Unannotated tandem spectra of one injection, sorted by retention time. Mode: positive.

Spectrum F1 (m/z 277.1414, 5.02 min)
139.008 : 5
154.081 : 7
173.050 : 23
183.039 : 6
183.915 : 7
201.046 : 100
202.049 : 10
219.057 : 57

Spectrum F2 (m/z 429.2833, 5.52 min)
101.058 : 3
112.989 : 3
123.042 : 4
312.913 : 3
387.238 : 13
388.239 : 5
429.283 : 100

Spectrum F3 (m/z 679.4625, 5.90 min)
80.951 : 2
196.103 : 2
437.196 : 2
679.462 : 100

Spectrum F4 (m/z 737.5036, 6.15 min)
237.110 : 3
395.466 : 2
737.503 : 100

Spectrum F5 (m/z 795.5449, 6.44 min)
123.043 : 3
179.066 : 2
295.155 : 2
795.546 : 100

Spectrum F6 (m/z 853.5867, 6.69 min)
237.106 : 4
421.239 : 4
853.585 : 100

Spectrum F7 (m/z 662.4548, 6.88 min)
124.079 : 4
349.170 : 3
619.411 : 5
662.454 : 100

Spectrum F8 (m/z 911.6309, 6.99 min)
595.053 : 4
911.627 : 100

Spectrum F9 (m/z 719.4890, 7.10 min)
123.042 : 3
211.093 : 3
719.493 : 100

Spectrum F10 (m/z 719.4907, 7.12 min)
123.041 : 1
181.083 : 2
231.099 : 1
719.492 : 100

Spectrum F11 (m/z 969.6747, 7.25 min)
295.151 : 8
967.640 : 5
969.675 : 100

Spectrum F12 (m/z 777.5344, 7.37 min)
295.150 : 2
777.536 : 100

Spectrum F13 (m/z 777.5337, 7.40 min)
123.042 : 2
181.085 : 2
183.062 : 1
777.533 : 100

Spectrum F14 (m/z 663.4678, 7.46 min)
139.078 : 5
663.470 : 100

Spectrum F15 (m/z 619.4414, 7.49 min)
125.992 : 6
331.955 : 8
351.960 : 6
353.958 : 6
373.967 : 5
393.971 : 23
413.974 : 11
415.972 : 13
455.991 : 28
475.990 : 13
477.989 : 30
540.007 : 100
558.018 : 39
619.437 : 54

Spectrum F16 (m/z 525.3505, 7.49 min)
177.115 : 5
181.084 : 10
193.085 : 6
197.078 : 6
211.102 : 4
223.097 : 5
335.185 : 6
420.940 : 5
523.285 : 7
525.353 : 100

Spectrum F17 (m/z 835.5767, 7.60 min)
197.080 : 3
835.576 : 100

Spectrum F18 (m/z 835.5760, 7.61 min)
123.082 : 2
137.057 : 6
165.094 : 2
197.077 : 3
335.226 : 2
835.579 : 100

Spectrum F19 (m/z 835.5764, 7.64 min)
223.096 : 1
833.372 : 1
835.577 : 100

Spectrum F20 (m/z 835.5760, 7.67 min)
835.394 : 2
835.576 : 100

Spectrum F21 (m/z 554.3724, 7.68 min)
99.045 : 8
123.039 : 7
195.099 : 8
197.079 : 10
295.153 : 7
307.152 : 6
351.179 : 6
353.156 : 6
495.304 : 5
554.371 : 100

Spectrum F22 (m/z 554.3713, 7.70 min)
95.085 : 4
111.080 : 5
123.041 : 5
137.058 : 7
177.093 : 4
181.084 : 6
193.085 : 4
195.101 : 5
198.088 : 4
237.109 : 6
255.122 : 4
325.163 : 4
554.371 : 100

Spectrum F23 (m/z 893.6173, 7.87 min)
137.057 : 2
893.619 : 100

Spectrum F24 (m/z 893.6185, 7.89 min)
233.077 : 2
893.617 : 100

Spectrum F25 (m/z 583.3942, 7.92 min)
193.083 : 4
195.109 : 4
197.079 : 4
209.080 : 4
223.096 : 4
295.158 : 4
311.136 : 4
583.393 : 100

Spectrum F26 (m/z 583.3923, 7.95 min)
161.092 : 2
197.078 : 3
235.133 : 4
251.126 : 4
277.110 : 2
279.116 : 2
293.171 : 2
295.154 : 2
581.330 : 2
583.392 : 100

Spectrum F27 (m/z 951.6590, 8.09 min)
179.105 : 2
951.660 : 100

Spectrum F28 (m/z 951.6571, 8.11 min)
339.138 : 2
949.568 : 2
951.662 : 100

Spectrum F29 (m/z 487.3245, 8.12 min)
153.053 : 6
179.072 : 7
193.086 : 5
209.078 : 7
377.265 : 6
466.791 : 6
487.324 : 100

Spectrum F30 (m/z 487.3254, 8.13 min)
97.068 : 5
123.040 : 8
181.084 : 5
197.079 : 7
223.085 : 5
485.322 : 6
487.326 : 100

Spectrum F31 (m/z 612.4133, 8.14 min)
123.042 : 5
137.059 : 6
179.069 : 7
195.097 : 5
196.107 : 6
209.076 : 5
223.094 : 10
237.110 : 6
293.181 : 4
295.152 : 7
309.165 : 5
311.150 : 7
610.330 : 4
612.413 : 100

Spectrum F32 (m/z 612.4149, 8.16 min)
123.042 : 4
163.074 : 5
165.054 : 4
177.089 : 6
195.096 : 5
209.080 : 4
237.110 : 5
279.124 : 4
283.113 : 5
295.153 : 5
311.150 : 4
323.146 : 3
612.414 : 100

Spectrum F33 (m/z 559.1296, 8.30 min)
123.040 : 7
181.084 : 10
195.097 : 5
223.066 : 5
223.100 : 5
235.131 : 5
251.125 : 9
253.110 : 5
268.992 : 5
295.149 : 5
309.164 : 5
421.150 : 5
557.322 : 5
559.132 : 100

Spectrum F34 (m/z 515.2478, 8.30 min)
123.042 : 100
123.078 : 65
179.069 : 37
181.084 : 47
195.099 : 60
197.078 : 93
223.100 : 76
237.107 : 70
255.123 : 36
267.123 : 51
325.167 : 33
397.200 : 42
495.334 : 42
513.209 : 35

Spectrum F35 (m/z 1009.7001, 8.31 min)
211.095 : 5
1009.701 : 100

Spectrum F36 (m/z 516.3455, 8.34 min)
123.043 : 7
123.082 : 5
124.046 : 4
137.056 : 4
155.069 : 4
179.102 : 4
181.086 : 7
193.080 : 5
211.096 : 8
223.091 : 4
281.132 : 4
311.149 : 6
329.164 : 6
516.347 : 100

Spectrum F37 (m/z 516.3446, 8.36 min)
123.041 : 10
123.078 : 4
137.058 : 12
139.071 : 5
193.086 : 10
211.098 : 6
237.112 : 11
253.103 : 5
516.345 : 100

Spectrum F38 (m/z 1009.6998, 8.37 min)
1009.703 : 100

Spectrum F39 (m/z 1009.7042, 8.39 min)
311.160 : 4
1009.707 : 100

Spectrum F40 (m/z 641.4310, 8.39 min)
197.082 : 5
211.094 : 5
237.114 : 7
238.113 : 7
337.159 : 5
639.419 : 5
641.438 : 100

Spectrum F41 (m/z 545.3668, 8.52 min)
123.041 : 5
132.983 : 3
209.078 : 5
210.079 : 3
295.148 : 3
347.099 : 3
487.378 : 4
545.366 : 100

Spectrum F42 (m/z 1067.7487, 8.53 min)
123.040 : 4
1067.746 : 100

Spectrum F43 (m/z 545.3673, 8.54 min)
97.066 : 2
123.043 : 4
181.081 : 4
195.100 : 2
209.076 : 3
237.107 : 2
255.119 : 4
267.120 : 2
545.364 : 100

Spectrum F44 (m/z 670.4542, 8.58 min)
123.040 : 7
179.069 : 6
181.082 : 7
183.065 : 7
184.887 : 6
195.098 : 5
197.082 : 7
237.111 : 6
255.126 : 6
296.161 : 5
311.146 : 5
329.161 : 5
670.453 : 100

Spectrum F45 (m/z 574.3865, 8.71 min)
97.065 : 3
123.042 : 5
125.059 : 3
137.057 : 3
179.066 : 5
181.050 : 3
193.084 : 3
197.077 : 3
237.111 : 5
239.088 : 3
267.119 : 4
295.157 : 3
553.869 : 3
574.386 : 100

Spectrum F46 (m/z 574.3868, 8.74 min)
123.041 : 5
177.085 : 2
179.072 : 2
181.082 : 3
184.888 : 2
193.085 : 3
197.077 : 3
198.075 : 2
237.111 : 2
309.171 : 2
311.146 : 3
399.202 : 2
574.387 : 100

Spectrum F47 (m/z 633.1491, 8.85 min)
123.041 : 4
132.988 : 4
137.060 : 8
193.083 : 4
195.101 : 4
197.078 : 7
209.080 : 5
269.134 : 4
295.150 : 5
330.169 : 6
353.195 : 5
357.067 : 6
631.489 : 5
633.149 : 100

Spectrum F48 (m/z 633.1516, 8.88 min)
80.949 : 2
137.057 : 2
151.075 : 2
184.889 : 2
211.091 : 3
223.098 : 2
329.081 : 2
329.160 : 2
335.221 : 2
356.077 : 3
357.072 : 6
361.028 : 2
367.187 : 2
633.149 : 100

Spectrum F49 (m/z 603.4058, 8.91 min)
97.071 : 3
123.042 : 4
137.059 : 3
169.052 : 3
179.106 : 3
195.101 : 4
209.078 : 5
221.113 : 3
237.109 : 3
249.150 : 3
265.100 : 3
295.144 : 3
601.470 : 4
603.406 : 100

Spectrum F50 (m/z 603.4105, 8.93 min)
123.041 : 3
137.056 : 3
184.894 : 2
193.082 : 3
197.079 : 4
209.076 : 4
237.110 : 3
251.130 : 2
271.116 : 4
297.137 : 2
341.153 : 2
445.365 : 3
601.430 : 3
603.407 : 100

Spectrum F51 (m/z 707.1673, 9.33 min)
123.041 : 8
137.057 : 4
181.085 : 4
184.888 : 4
193.085 : 3
197.079 : 4
209.079 : 4
211.094 : 3
351.173 : 3
359.028 : 3
703.533 : 4
705.381 : 4
705.526 : 4
707.167 : 100

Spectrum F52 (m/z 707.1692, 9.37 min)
123.043 : 4
137.060 : 2
181.084 : 2
184.887 : 3
195.099 : 2
211.100 : 2
223.093 : 2
287.017 : 2
355.069 : 4
357.071 : 2
361.028 : 2
373.105 : 2
704.414 : 2
707.166 : 100

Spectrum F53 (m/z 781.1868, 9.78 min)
123.041 : 14
181.085 : 9
195.100 : 5
197.077 : 13
209.081 : 6
235.130 : 5
237.109 : 8
253.107 : 7
295.158 : 5
425.224 : 6
443.230 : 5
779.408 : 5
779.519 : 5
781.190 : 100

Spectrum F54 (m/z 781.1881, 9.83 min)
123.042 : 4
137.058 : 3
193.082 : 4
223.065 : 4
237.107 : 4
295.115 : 3
299.068 : 4
311.146 : 3
323.154 : 3
355.069 : 5
356.076 : 5
357.068 : 3
381.189 : 3
781.188 : 100

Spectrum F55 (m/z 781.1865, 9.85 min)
123.044 : 7
181.086 : 7
195.099 : 8
209.082 : 6
237.113 : 6
239.086 : 6
251.127 : 7
267.122 : 8
295.154 : 8
365.182 : 6
425.216 : 6
437.206 : 7
439.230 : 6
781.188 : 100

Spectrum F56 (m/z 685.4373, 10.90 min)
123.041 : 4
179.067 : 2
181.084 : 2
209.081 : 2
211.097 : 2
216.924 : 2
237.109 : 5
251.127 : 2
295.153 : 2
311.147 : 3
369.187 : 2
381.188 : 2
385.185 : 2
685.437 : 100

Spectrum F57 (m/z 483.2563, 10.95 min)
123.043 : 63
177.090 : 26
179.068 : 49
181.084 : 33
193.083 : 29
195.099 : 58
209.078 : 39
223.092 : 26
237.110 : 100
251.124 : 35
293.138 : 23
295.150 : 40
481.239 : 23
481.273 : 24

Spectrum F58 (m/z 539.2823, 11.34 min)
123.042 : 11
179.068 : 7
181.083 : 9
195.100 : 6
209.080 : 7
223.095 : 7
237.110 : 16
281.295 : 16
282.280 : 100
283.282 : 20
295.151 : 10
299.305 : 13
351.180 : 7
539.277 : 9

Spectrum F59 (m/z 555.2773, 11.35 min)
123.042 : 100
137.057 : 45
177.090 : 36
179.068 : 38
181.084 : 35
193.084 : 35
195.100 : 38
209.077 : 32
226.951 : 55
235.130 : 35
237.110 : 81
251.127 : 37
295.151 : 43
553.294 : 53

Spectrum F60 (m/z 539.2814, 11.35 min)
123.041 : 16
177.090 : 9
179.069 : 10
193.085 : 8
195.099 : 14
237.112 : 16
267.120 : 10
281.295 : 17
282.280 : 100
283.281 : 17
295.151 : 15
299.306 : 19
537.272 : 8
539.284 : 9

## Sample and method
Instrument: maXis
Study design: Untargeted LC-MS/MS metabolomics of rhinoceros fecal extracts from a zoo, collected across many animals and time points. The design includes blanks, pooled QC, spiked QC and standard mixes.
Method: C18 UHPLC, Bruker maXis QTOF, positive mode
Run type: blank
Project: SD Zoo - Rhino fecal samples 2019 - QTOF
